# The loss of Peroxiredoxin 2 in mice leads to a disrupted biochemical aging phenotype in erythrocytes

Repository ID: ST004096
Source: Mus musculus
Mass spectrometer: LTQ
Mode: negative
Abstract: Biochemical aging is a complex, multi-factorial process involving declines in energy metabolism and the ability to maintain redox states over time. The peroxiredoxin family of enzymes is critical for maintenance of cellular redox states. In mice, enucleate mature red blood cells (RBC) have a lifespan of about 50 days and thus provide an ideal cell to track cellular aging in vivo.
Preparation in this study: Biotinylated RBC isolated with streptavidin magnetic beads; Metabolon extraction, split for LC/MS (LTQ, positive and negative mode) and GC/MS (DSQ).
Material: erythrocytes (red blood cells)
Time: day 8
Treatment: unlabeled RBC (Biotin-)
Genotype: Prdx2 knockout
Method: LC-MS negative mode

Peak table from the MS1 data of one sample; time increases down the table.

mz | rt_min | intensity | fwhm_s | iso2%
545.4 | 5.09 | 1.6e3 | 6 | -
641.5 | 5.09 | 1.5e3 | 2 | -
503.8 | 5.09 | 1.4e3 | 4 | -
274.0 | 5.10 | 9.3e3 | 2 | -
265.3 | 5.10 | 6.2e3 | 2 | -
400.8 | 5.10 | 5.7e3 | 5 | -
396.6 | 5.10 | 2.6e3 | 4 | -
466.4 | 5.10 | 2.5e3 | 4 | -
378.0 | 5.10 | 1.5e4 | 3 | -
206.4 | 5.10 | 1.3e4 | 2 | -
377.3 | 5.10 | 1.1e4 | 3 | -
326.7 | 5.10 | 4.8e3 | 4 | -
238.2 | 5.10 | 2.7e3 | 6 | -
453.4 | 5.10 | 2.4e3 | 7 | -
742.6 | 5.10 | 1.8e3 | 3 | -
484.6 | 5.10 | 1.7e3 | 5 | -
716.2 | 5.10 | 1.7e3 | 3 | -
341.2 | 5.11 | 1.5e4 | 5 | -
335.0 | 5.11 | 1.3e4 | 2 | -
316.4 | 5.11 | 1.2e4 | 5 | -
728.2 | 5.11 | 8.4e3 | 2 | 12
442.7 | 5.11 | 3.3e3 | 8 | -
677.3 | 5.11 | 3.3e3 | 2 | -
413.5 | 5.11 | 2.8e3 | 6 | -
324.4 | 5.11 | 2.8e3 | 4 | -
406.6 | 5.11 | 2.5e3 | 3 | -
310.4 | 5.11 | 2.4e3 | 3 | -
352.5 | 5.11 | 2.3e3 | 4 | -
810.5 | 5.11 | 2.0e3 | 5 | -
336.3 | 5.12 | 5.4e3 | 2 | -
440.4 | 5.12 | 2.8e3 | 9 | -
382.8 | 5.12 | 2.6e3 | 3 | -
555.9 | 5.12 | 2.4e3 | 3 | -
436.5 | 5.12 | 2.3e3 | 6 | -
850.0 | 5.12 | 2.2e3 | 2 | -
867.2 | 5.12 | 2.0e3 | 4 | -
751.3 | 5.12 | 1.8e3 | 3 | -
817.5 | 5.12 | 7.7e3 | 4 | -
337.2 | 5.12 | 5.1e3 | 4 | -
399.1 | 5.12 | 4.9e3 | 10 | -
